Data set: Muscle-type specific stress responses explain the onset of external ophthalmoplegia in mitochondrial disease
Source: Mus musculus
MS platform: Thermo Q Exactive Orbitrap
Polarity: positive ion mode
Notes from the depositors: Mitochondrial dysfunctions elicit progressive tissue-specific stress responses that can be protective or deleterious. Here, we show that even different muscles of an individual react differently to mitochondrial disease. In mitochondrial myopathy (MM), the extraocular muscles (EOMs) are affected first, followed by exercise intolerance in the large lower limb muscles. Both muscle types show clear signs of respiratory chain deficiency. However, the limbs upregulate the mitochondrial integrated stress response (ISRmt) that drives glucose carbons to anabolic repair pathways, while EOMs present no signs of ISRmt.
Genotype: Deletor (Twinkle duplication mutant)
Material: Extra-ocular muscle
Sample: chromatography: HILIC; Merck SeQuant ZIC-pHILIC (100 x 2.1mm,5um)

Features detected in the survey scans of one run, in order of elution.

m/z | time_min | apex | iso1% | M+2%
75.100 | 10.57 | 3.8e5 | - | -
163.978 | 10.57 | 3.0e5 | - | -
426.047 | 10.57 | 2.9e5 | - | -
149.023 | 10.57 | 2.1e5 | - | -
114.091 | 10.57 | 2.1e5 | - | -
126.017 | 10.59 | 2.0e6 | - | -
206.048 | 10.59 | 1.4e6 | - | -
495.109 | 10.59 | 1.3e6 | 17 | -
136.022 | 10.59 | 5.7e5 | - | -
146.980 | 10.59 | 5.1e5 | - | -
129.066 | 10.59 | 2.8e5 | - | -
362.083 | 10.59 | 2.5e5 | - | -
541.147 | 10.59 | 2.4e5 | - | -
101.060 | 10.59 | 2.2e5 | - | -
745.137 | 10.59 | 2.1e5 | - | -
123.055 | 10.61 | 1.6e6 | - | -
148.004 | 10.61 | 6.3e5 | - | -
130.086 | 10.61 | 4.7e5 | - | -
86.096 | 10.61 | 4.5e5 | - | -
97.028 | 10.61 | 3.7e5 | - | -
209.154 | 10.61 | 2.5e5 | - | -
465.149 | 10.61 | 2.4e5 | - | -
473.085 | 10.62 | 1.4e6 | - | -
258.217 | 10.62 | 5.7e5 | - | -
126.059 | 10.62 | 5.3e5 | - | -
55.673 | 10.62 | 4.8e5 | - | -
598.099 | 10.64 | 2.1e6 | 17 | -
723.113 | 10.64 | 1.2e6 | 27 | -
247.140 | 10.64 | 1.1e6 | - | -
86.096 | 10.64 | 5.4e5 | - | -
71.072 | 10.64 | 2.1e5 | - | -
126.006 | 10.64 | 2.0e5 | - | -
126.015 | 10.66 | 1.2e6 | - | -
753.091 | 10.66 | 6.2e5 | - | -
258.068 | 10.66 | 6.0e5 | - | -
124.999 | 10.68 | 2.2e6 | - | -
98.984 | 10.68 | 8.8e5 | - | -
697.602 | 10.68 | 5.0e5 | - | -
126.028 | 10.70 | 2.2e6 | - | -
104.107 | 10.70 | 1.8e6 | - | -
